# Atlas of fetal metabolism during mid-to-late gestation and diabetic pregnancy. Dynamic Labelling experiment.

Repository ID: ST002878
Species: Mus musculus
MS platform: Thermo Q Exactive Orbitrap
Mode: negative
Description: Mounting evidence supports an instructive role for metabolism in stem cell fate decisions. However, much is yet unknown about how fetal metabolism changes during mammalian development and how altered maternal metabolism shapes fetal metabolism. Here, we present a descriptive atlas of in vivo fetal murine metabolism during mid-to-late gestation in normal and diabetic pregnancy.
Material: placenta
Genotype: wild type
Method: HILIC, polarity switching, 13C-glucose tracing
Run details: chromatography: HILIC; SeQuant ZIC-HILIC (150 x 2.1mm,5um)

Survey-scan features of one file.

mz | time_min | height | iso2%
265.122 | 4.92 | 6.6e4 | -
168.040 | 4.92 | 4.3e4 | -
169.060 | 4.92 | 3.4e4 | -
143.081 | 4.92 | 2.6e4 | -
434.211 | 4.92 | 2.3e4 | -
730.369 | 4.92 | 2.3e4 | -
191.001 | 4.92 | 2.0e4 | -
343.113 | 4.92 | 2.0e4 | -
134.864 | 4.92 | 1.7e4 | -
196.097 | 4.92 | 1.7e4 | -
240.087 | 4.92 | 1.4e4 | -
108.044 | 4.92 | 1.3e4 | -
282.098 | 4.92 | 1.2e4 | -
145.061 | 4.98 | 2.1e5 | -
142.997 | 4.98 | 2.0e5 | -
173.008 | 4.98 | 1.5e5 | -
406.133 | 4.98 | 7.4e4 | -
478.160 | 4.98 | 5.5e4 | -
185.056 | 4.98 | 3.6e4 | -
186.076 | 4.98 | 2.6e4 | -
613.289 | 4.98 | 2.0e4 | -
130.930 | 4.98 | 1.5e4 | -
264.160 | 4.98 | 1.3e4 | -
163.039 | 4.98 | 1.1e4 | -
98.023 | 5.03 | 2.3e5 | -
320.161 | 5.03 | 1.6e5 | -
119.034 | 5.03 | 1.4e5 | -
104.034 | 5.03 | 1.4e5 | -
116.049 | 5.03 | 1.3e5 | -
84.044 | 5.03 | 8.9e4 | -
192.032 | 5.03 | 6.7e4 | -
289.055 | 5.03 | 5.1e4 | -
447.208 | 5.03 | 4.6e4 | -
70.028 | 5.03 | 4.1e4 | -
142.065 | 5.03 | 3.9e4 | -
134.972 | 5.03 | 3.4e4 | -
250.056 | 5.03 | 2.8e4 | -
215.066 | 5.03 | 2.7e4 | -
396.188 | 5.03 | 2.1e4 | -
237.091 | 5.03 | 1.7e4 | -
414.169 | 5.08 | 2.2e5 | -
278.124 | 5.08 | 1.6e5 | 11
195.043 | 5.08 | 1.6e5 | -
173.055 | 5.08 | 1.2e5 | -
158.081 | 5.08 | 1.0e5 | -
366.103 | 5.08 | 8.8e4 | -
79.956 | 5.08 | 8.4e4 | -
176.001 | 5.08 | 7.5e4 | -
392.125 | 5.08 | 6.9e4 | -
284.144 | 5.08 | 6.4e4 | -
265.056 | 5.08 | 6.1e4 | -
160.088 | 5.08 | 3.9e4 | -
198.054 | 5.08 | 2.8e4 | -
159.091 | 5.08 | 2.8e4 | -
390.133 | 5.08 | 1.8e4 | -
418.183 | 5.08 | 1.8e4 | -
284.024 | 5.08 | 1.7e4 | -
100.003 | 5.08 | 1.2e4 | -
224.082 | 5.08 | 1.2e4 | -
136.039 | 5.14 | 2.3e5 | -
203.066 | 5.14 | 1.8e5 | -
226.995 | 5.14 | 1.7e5 | -
154.050 | 5.14 | 8.4e4 | -
106.979 | 5.14 | 5.7e4 | -
336.032 | 5.14 | 4.2e4 | -
110.060 | 5.14 | 3.5e4 | -
256.093 | 5.14 | 3.3e4 | -
208.985 | 5.14 | 2.2e4 | -
302.927 | 5.14 | 1.6e4 | -
337.043 | 5.19 | 2.0e5 | -
186.112 | 5.19 | 9.1e4 | -
246.056 | 5.19 | 7.7e4 | -
256.059 | 5.19 | 7.4e4 | -
185.021 | 5.19 | 5.5e4 | -
208.934 | 5.19 | 5.3e4 | -
141.066 | 5.19 | 3.2e4 | -
176.031 | 5.19 | 2.9e4 | -
457.155 | 5.19 | 2.7e4 | -
92.049 | 5.19 | 2.6e4 | -
161.008 | 5.19 | 2.5e4 | -
132.922 | 5.19 | 1.8e4 | -
250.947 | 5.19 | 1.4e4 | -
164.983 | 5.19 | 1.4e4 | -
155.045 | 5.25 | 8.8e4 | -
173.956 | 5.25 | 8.3e4 | -
137.034 | 5.25 | 7.3e4 | -
182.056 | 5.25 | 6.6e4 | -
155.946 | 5.25 | 5.6e4 | -
230.102 | 5.25 | 5.5e4 | -
222.097 | 5.25 | 5.0e4 | -
223.027 | 5.25 | 4.5e4 | -
167.053 | 5.25 | 2.9e4 | -
345.011 | 5.25 | 2.3e4 | -
158.044 | 5.25 | 1.7e4 | -
122.023 | 5.25 | 1.7e4 | -
138.066 | 5.25 | 1.4e4 | -
239.059 | 5.25 | 1.4e4 | -
267.097 | 5.25 | 1.3e4 | -
198.953 | 5.31 | 1.6e5 | -
75.007 | 5.31 | 1.4e5 | -
174.953 | 5.31 | 5.0e4 | -
194.939 | 5.31 | 3.5e4 | -
264.060 | 5.31 | 3.3e4 | -
156.943 | 5.31 | 3.1e4 | -
359.124 | 5.31 | 2.7e4 | -
110.035 | 5.31 | 2.3e4 | -
410.041 | 5.31 | 2.2e4 | -
231.041 | 5.31 | 2.1e4 | -
279.906 | 5.31 | 1.9e4 | -
219.939 | 5.31 | 1.6e4 | -
378.144 | 5.31 | 1.3e4 | -
259.129 | 5.36 | 1.7e5 | -
371.973 | 5.36 | 1.6e5 | -
293.996 | 5.36 | 1.2e5 | -
113.034 | 5.36 | 9.4e4 | -
149.044 | 5.36 | 7.0e4 | -
251.003 | 5.36 | 6.9e4 | -
298.913 | 5.36 | 6.4e4 | -
292.166 | 5.36 | 6.3e4 | -
220.935 | 5.36 | 6.3e4 | -
257.924 | 5.36 | 5.6e4 | -
390.980 | 5.36 | 5.2e4 | -
450.947 | 5.36 | 4.5e4 | -
166.046 | 5.36 | 3.6e4 | -
199.037 | 5.36 | 3.4e4 | -
391.033 | 5.36 | 2.6e4 | -
290.028 | 5.36 | 2.5e4 | -
298.023 | 5.36 | 2.5e4 | -
138.986 | 5.36 | 2.5e4 | -
232.992 | 5.36 | 2.4e4 | -
127.039 | 5.36 | 2.1e4 | -
387.997 | 5.36 | 2.1e4 | -
199.953 | 5.36 | 2.0e4 | -
395.089 | 5.36 | 1.9e4 | -
250.036 | 5.36 | 1.9e4 | -
297.045 | 5.36 | 1.7e4 | -
264.087 | 5.36 | 1.4e4 | -
366.034 | 5.36 | 1.2e4 | -
210.080 | 5.36 | 1.2e4 | -
215.046 | 5.42 | 1.2e5 | -
157.024 | 5.42 | 9.8e4 | -
265.043 | 5.42 | 9.0e4 | -
355.097 | 5.42 | 7.3e4 | -
280.902 | 5.42 | 7.0e4 | -
392.030 | 5.42 | 4.4e4 | -
219.098 | 5.42 | 4.2e4 | -
213.000 | 5.42 | 3.8e4 | -
312.011 | 5.42 | 3.5e4 | -
91.030 | 5.42 | 2.8e4 | -
308.124 | 5.42 | 2.6e4 | -
140.977 | 5.42 | 2.4e4 | -
228.931 | 5.42 | 2.4e4 | -
321.010 | 5.42 | 2.1e4 | -
404.166 | 5.42 | 1.6e4 | -
471.008 | 5.42 | 1.5e4 | -
277.931 | 5.42 | 1.4e4 | -
281.902 | 5.42 | 1.4e4 | -
299.912 | 5.42 | 1.3e4 | -
314.886 | 5.42 | 1.2e4 | -
461.061 | 5.42 | 1.1e4 | -
108.019 | 5.48 | 9.5e4 | -
171.065 | 5.48 | 9.3e4 | -
152.022 | 5.48 | 9.2e4 | -
293.114 | 5.48 | 6.2e4 | -
358.879 | 5.48 | 4.7e4 | -
455.084 | 5.48 | 4.3e4 | -
320.895 | 5.48 | 4.1e4 | -
340.069 | 5.48 | 2.8e4 | -
183.040 | 5.48 | 2.7e4 | -
437.073 | 5.48 | 2.6e4 | -
255.109 | 5.48 | 1.9e4 | -
221.081 | 5.48 | 1.6e4 | -
469.011 | 5.48 | 1.4e4 | -
94.982 | 5.48 | 1.2e4 | -
153.091 | 5.48 | 1.2e4 | -
150.041 | 5.54 | 2.4e5 | -
258.920 | 5.54 | 2.0e5 | -
140.985 | 5.54 | 2.0e5 | -
206.046 | 5.54 | 1.4e5 | -
377.141 | 5.54 | 1.0e5 | -
225.098 | 5.54 | 6.6e4 | -
143.045 | 5.54 | 6.2e4 | -
443.123 | 5.54 | 5.7e4 | -
233.077 | 5.54 | 4.3e4 | -
151.030 | 5.54 | 3.9e4 | -
172.023 | 5.54 | 3.8e4 | -
259.920 | 5.54 | 3.8e4 | -
229.071 | 5.54 | 3.6e4 | -
125.899 | 5.54 | 2.5e4 | -
290.036 | 5.54 | 2.4e4 | -
176.055 | 5.54 | 2.4e4 | -
148.062 | 5.54 | 2.3e4 | -
249.054 | 5.54 | 2.2e4 | -
171.040 | 5.54 | 1.6e4 | -
133.990 | 5.54 | 1.5e4 | -
256.085 | 5.54 | 1.2e4 | -
228.069 | 5.54 | 1.1e4 | -
296.113 | 5.54 | 1.1e4 | -
214.082 | 5.59 | 1.7e5 | -
81.044 | 5.59 | 1.1e5 | -
